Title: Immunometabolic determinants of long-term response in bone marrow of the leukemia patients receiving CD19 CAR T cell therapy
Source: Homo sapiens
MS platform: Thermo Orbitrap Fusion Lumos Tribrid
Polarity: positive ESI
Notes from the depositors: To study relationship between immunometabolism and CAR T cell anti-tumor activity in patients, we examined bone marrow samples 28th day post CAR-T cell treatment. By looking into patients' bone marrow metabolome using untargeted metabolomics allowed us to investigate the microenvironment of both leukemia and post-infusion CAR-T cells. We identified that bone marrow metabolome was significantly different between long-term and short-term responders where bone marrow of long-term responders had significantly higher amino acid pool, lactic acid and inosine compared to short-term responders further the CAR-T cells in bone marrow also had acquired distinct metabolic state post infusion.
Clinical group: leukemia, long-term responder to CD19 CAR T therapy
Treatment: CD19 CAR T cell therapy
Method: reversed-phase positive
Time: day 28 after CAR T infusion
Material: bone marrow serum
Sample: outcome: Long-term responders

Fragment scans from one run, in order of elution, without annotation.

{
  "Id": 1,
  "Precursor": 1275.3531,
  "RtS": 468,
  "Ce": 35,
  "mzs": [129.102, 136.075, 141.625, 141.641, 141.647, 141.657, 159.091, 178.289, 226.118, 230.113, 358.172, 415.005, 462.216, 575.302, 729.287, 762.406, 852.768, 874.479, 875.482, 1183.247, 1207.926, 1253.908, 1269.223, 1269.409, 1270.624, 1272.346, 1272.625, 1275.350],
  "intensities": [19, 17, 15, 21, 15, 16, 15, 100, 25, 42, 30, 12, 17, 20, 17, 17, 12, 16, 12, 18, 14, 15, 15, 24, 17, 21, 18, 82]
}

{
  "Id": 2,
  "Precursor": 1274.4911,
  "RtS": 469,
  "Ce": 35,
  "mzs": [119.081, 129.102, 141.593, 141.608, 141.624, 141.640, 178.285, 178.295, 226.118, 230.113, 354.176, 358.171, 462.218, 575.301, 729.285, 761.403, 762.406, 874.484, 1241.472, 1253.335, 1253.479, 1267.619, 1268.058, 1271.452, 1272.200, 1272.338, 1272.491, 1274.490],
  "intensities": [2, 5, 4, 4, 4, 3, 6, 3, 3, 10, 3, 4, 5, 3, 2, 4, 2, 4, 3, 3, 3, 4, 3, 3, 3, 3, 3, 100]
}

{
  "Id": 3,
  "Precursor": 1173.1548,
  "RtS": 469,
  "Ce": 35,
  "mzs": [129.102, 148.060, 178.288, 217.081, 245.076, 376.116, 462.219, 575.302, 761.403, 874.487, 1151.719, 1151.859, 1152.147, 1173.157],
  "intensities": [26, 16, 78, 42, 86, 24, 29, 18, 24, 20, 12, 12, 17, 100]
}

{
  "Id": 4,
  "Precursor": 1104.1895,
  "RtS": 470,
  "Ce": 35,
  "mzs": [120.080, 129.102, 130.049, 136.075, 147.076, 178.285, 248.124, 398.202, 416.214, 417.217, 702.340, 1101.812, 1101.939, 1102.064, 1102.187, 1102.312, 1102.441, 1102.567, 1104.188],
  "intensities": [11, 5, 5, 8, 10, 12, 13, 7, 37, 6, 6, 11, 7, 6, 10, 14, 10, 7, 100]
}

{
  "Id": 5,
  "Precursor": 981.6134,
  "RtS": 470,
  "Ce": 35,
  "mzs": [120.080, 136.075, 147.076, 248.124, 398.203, 416.214, 417.217, 702.342, 979.388, 979.501, 979.614, 979.725, 979.836, 979.948, 980.059, 981.613],
  "intensities": [28, 24, 20, 24, 12, 64, 12, 18, 15, 20, 30, 35, 32, 19, 19, 100]
}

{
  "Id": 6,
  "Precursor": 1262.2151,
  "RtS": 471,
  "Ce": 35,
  "mzs": [120.080, 129.102, 136.075, 140.197, 140.213, 140.228, 140.244, 147.076, 149.600, 149.610, 149.621, 169.097, 230.113, 248.124, 270.144, 398.203, 416.213, 417.216, 440.213, 1255.345, 1255.776, 1258.340, 1259.216, 1259.498, 1259.640, 1259.781, 1259.931, 1262.214],
  "intensities": [6, 9, 6, 5, 4, 5, 4, 6, 4, 7, 6, 5, 4, 14, 8, 9, 33, 7, 4, 5, 4, 4, 5, 6, 7, 5, 8, 100]
}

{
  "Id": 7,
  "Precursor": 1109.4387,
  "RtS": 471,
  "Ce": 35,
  "mzs": [120.080, 136.075, 147.076, 248.124, 398.203, 416.214, 417.216, 440.213, 702.341, 1106.687, 1106.809, 1106.937, 1107.063, 1107.188, 1107.312, 1109.439],
  "intensities": [15, 11, 14, 15, 8, 41, 8, 7, 9, 6, 10, 11, 15, 9, 8, 100]
}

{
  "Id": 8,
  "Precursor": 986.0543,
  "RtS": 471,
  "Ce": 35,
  "mzs": [120.080, 129.102, 136.075, 147.076, 178.286, 248.123, 398.203, 416.213, 702.340, 983.827, 983.940, 984.051, 984.166, 984.275, 984.395, 984.498, 986.051],
  "intensities": [33, 11, 24, 17, 30, 22, 12, 55, 18, 17, 25, 28, 27, 23, 17, 13, 100]
}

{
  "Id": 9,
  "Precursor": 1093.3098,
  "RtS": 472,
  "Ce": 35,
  "mzs": [120.080, 129.102, 136.075, 169.097, 178.283, 178.293, 270.144, 288.155, 440.214, 574.283, 1078.177, 1090.810, 1090.931, 1091.061, 1091.183, 1091.303, 1091.435, 1091.550, 1093.307],
  "intensities": [18, 6, 15, 9, 9, 8, 9, 35, 7, 9, 9, 12, 19, 16, 12, 10, 7, 7, 100]
}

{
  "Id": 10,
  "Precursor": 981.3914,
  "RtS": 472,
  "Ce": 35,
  "mzs": [120.080, 129.102, 136.075, 147.076, 178.284, 178.294, 248.124, 416.213, 702.341, 961.267, 962.807, 969.232, 973.963, 977.293, 977.607, 979.495, 979.720, 979.823, 981.388],
  "intensities": [63, 28, 43, 28, 54, 33, 36, 100, 31, 30, 29, 51, 31, 29, 38, 40, 61, 42, 66]
}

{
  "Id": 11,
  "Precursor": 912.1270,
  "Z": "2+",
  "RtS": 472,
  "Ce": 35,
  "mzs": [110.071, 120.080, 129.102, 136.075, 149.602, 149.613, 149.623, 159.091, 884.986, 898.735, 899.061, 906.260, 926.017, 939.011, 946.394, 950.924, 952.709, 953.358, 966.727, 966.858, 966.985, 975.129, 984.913, 990.240, 999.336, 1001.742, 1007.852, 1046.270],
  "intensities": [38, 77, 100, 37, 35, 59, 42, 31, 27, 35, 32, 26, 28, 32, 28, 36, 30, 36, 40, 30, 27, 34, 26, 27, 26, 29, 25, 28]
}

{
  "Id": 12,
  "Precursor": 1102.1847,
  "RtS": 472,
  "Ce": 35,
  "mzs": [120.080, 129.102, 136.075, 147.076, 178.286, 248.124, 398.203, 416.214, 417.217, 440.213, 702.341, 1099.683, 1099.811, 1099.936, 1100.061, 1100.188, 1100.307, 1100.438, 1102.186],
  "intensities": [21, 9, 17, 20, 11, 19, 10, 53, 11, 12, 16, 14, 14, 18, 18, 18, 10, 11, 100]
}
